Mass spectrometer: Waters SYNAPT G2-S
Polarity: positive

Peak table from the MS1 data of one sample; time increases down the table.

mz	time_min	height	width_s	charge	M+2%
243.882	14.57	5.4e2	8	-	-
216.123	14.57	3.6e2	5	-	-
85.068	14.57	2.9e2	12	-	-
429.244	14.57	2.9e2	6	-	-
273.165	14.57	2.6e2	8	-	-
280.910	14.59	4.4e2	6	-	-
101.957	14.59	3.9e2	7	-	-
230.138	14.59	3.4e2	7	-	-
327.201	14.59	3.1e2	13	-	-
364.111	14.59	2.7e2	5	-	-
84.938	14.59	2.5e2	6	-	-
248.860	14.61	6.2e2	5	-	-
97.946	14.61	5.8e2	6	-	-
112.959	14.61	5.8e2	5	-	-
139.091	14.61	5.3e2	3	-	-
382.820	14.61	5.1e2	5	-	-
90.500	14.61	5.1e2	5	-	-
99.505	14.61	5.1e2	7	-	-
247.863	14.61	4.8e2	5	-	-
82.006	14.61	4.8e2	5	-	-
110.002	14.61	4.8e2	4	-	-
160.879	14.61	4.8e2	4	-	-
99.942	14.61	4.3e2	6	-	-
453.793	14.61	3.9e2	8	-	-
224.859	14.61	3.3e2	5	-	-
116.966	14.61	3.2e2	6	-	-
203.100	14.61	3.1e2	4	-	-
104.947	14.61	3.1e2	6	-	-
246.860	14.61	2.7e2	4	-	-
264.859	14.61	2.4e2	5	-	-
272.878	14.61	2.4e2	7	-	-
143.953	14.63	5.3e2	4	-	-
282.904	14.63	5.2e2	5	-	-
97.984	14.63	5.0e2	4	-	-
197.887	14.63	4.7e2	5	-	-
188.913	14.63	4.6e2	4	-	-
141.952	14.63	4.4e2	8	-	-
100.503	14.63	3.9e2	6	-	-
215.884	14.63	3.8e2	5	-	-
380.822	14.63	3.8e2	4	-	-
142.977	14.63	3.4e2	5	-	-
125.958	14.63	3.3e2	11	-	-
143.990	14.63	3.0e2	4	-	-
138.973	14.63	2.9e2	5	-	-
361.869	14.63	2.4e2	4	-	-
231.904	14.64	5.6e2	4	-	-
186.998	14.64	4.5e2	4	-	-
346.137	14.64	4.0e2	4	-	-
125.965	14.64	3.8e2	8	-	-
270.951	14.64	2.9e2	3	-	-
505.200	14.64	2.6e2	5	-	-
194.112	14.64	2.4e2	7	-	-
371.232	14.64	2.4e2	7	-	-
370.805	14.64	2.4e2	5	-	-
105.947	14.65	3.9e2	3	-	-
249.879	14.65	3.0e2	5	-	-
575.297	14.66	4.3e2	10	-	-
192.935	14.66	3.6e2	3	-	-
200.140	14.67	4.4e2	5	-	-
325.215	14.67	3.8e2	1	-	-
197.124	14.67	3.1e2	5	-	-
92.959	14.68	4.2e2	7	-	-
87.997	14.68	3.3e2	7	-	-
138.966	14.68	3.4e2	9	-	-
293.108	14.68	2.7e2	1	-	-
96.965	14.68	2.7e2	7	-	-
183.107	14.69	2.7e2	5	-	-
138.957	14.69	2.5e2	7	-	-
145.029	14.69	2.8e2	5	-	-
84.930	14.70	2.9e2	6	-	-
241.878	14.73	4.3e2	3	-	-
122.064	14.73	3.5e2	4	-	-
453.794	14.73	3.4e2	4	-	-
235.164	14.73	2.4e2	8	-	-
109.962	14.73	5.6e2	5	-	-
99.962	14.73	4.0e2	1	-	-
146.974	14.73	2.4e2	4	-	-
108.954	14.74	3.0e2	4	-	-
260.884	14.74	2.6e2	2	-	-
217.098	14.76	3.6e2	2	-	-
275.886	14.77	2.6e2	2	-	-
201.882	14.78	6.0e2	3	-	-
273.165	14.78	3.2e2	7	-	-
246.859	14.78	2.6e2	9	-	-
241.880	14.79	4.6e2	4	-	-
413.272	14.79	3.1e2	10	-	-
103.949	14.79	5.2e2	3	-	-
221.889	14.79	2.7e2	1	-	-
347.821	14.79	2.7e2	1	-	-
279.863	14.79	2.4e2	3	-	-
157.997	14.80	2.9e2	4	-	-
309.185	14.80	2.4e2	4	-	-
191.934	14.80	3.7e2	4	-	-
182.186	14.80	3.3e2	10	-	-
145.028	14.80	2.5e2	6	-	-
293.109	14.81	3.8e2	1	-	-
133.922	14.81	3.8e2	5	-	-
262.855	14.81	3.5e2	3	-	-
114.964	14.81	2.7e2	2	-	-
160.943	14.82	3.2e2	3	-	-
141.929	14.82	3.5e2	2	-	-
368.269	14.82	3.4e2	3	-	-
185.888	14.82	2.5e2	2	-	-
194.114	14.83	4.7e2	3	-	-
279.863	14.83	3.1e2	5	-	-
192.944	14.83	2.9e2	2	-	-
265.858	14.84	2.9e2	5	-	-
114.959	14.84	2.7e2	3	-	-
231.904	14.84	3.9e2	1	-	-
118.079	14.85	2.5e2	4	-	-
281.099	14.85	2.5e2	6	-	-
117.952	14.85	2.4e2	7	-	-
279.846	14.85	3.8e2	1	-	-
90.896	14.85	2.5e2	3	-	-
208.939	14.85	2.5e2	4	-	-
142.970	14.86	4.8e2	5	-	-
127.972	14.86	2.7e2	6	-	-
236.165	14.86	2.9e2	4	-	-
284.233	14.86	2.9e2	1	-	-
158.943	14.86	2.6e2	6	-	-
237.860	14.86	2.6e2	1	-	-
185.879	14.86	2.4e2	5	-	-
133.919	14.87	4.7e2	4	-	-
288.215	14.87	3.6e2	2	-	-
320.878	14.87	2.7e2	2	-	-
158.955	14.87	2.5e2	2	-	-
124.950	14.88	2.7e2	3	-	-
264.882	14.88	3.5e2	3	-	-
944.384	14.88	3.4e2	3	-	-
200.140	14.88	4.9e2	1	-	-
467.821	14.88	3.2e2	3	-	-
368.273	14.89	4.7e2	4	-	-
320.874	14.89	3.8e2	1	-	-
293.854	14.89	3.8e2	8	-	-
366.142	14.89	2.5e2	4	-	-
182.957	14.90	4.8e2	3	-	-
175.927	14.91	6.3e2	7	-	-
279.845	14.91	4.1e2	4	-	-
200.141	14.91	3.5e2	2	-	-
307.860	14.91	4.5e2	3	-	-
170.090	14.91	2.5e2	4	-	-
219.052	14.93	2.7e2	6	-	-
268.909	14.93	3.6e2	5	-	-
292.875	14.93	2.8e2	4	-	-
197.124	14.95	3.2e2	3	-	-
114.958	14.95	3.0e2	3	-	-
392.821	14.96	5.3e2	2	-	-
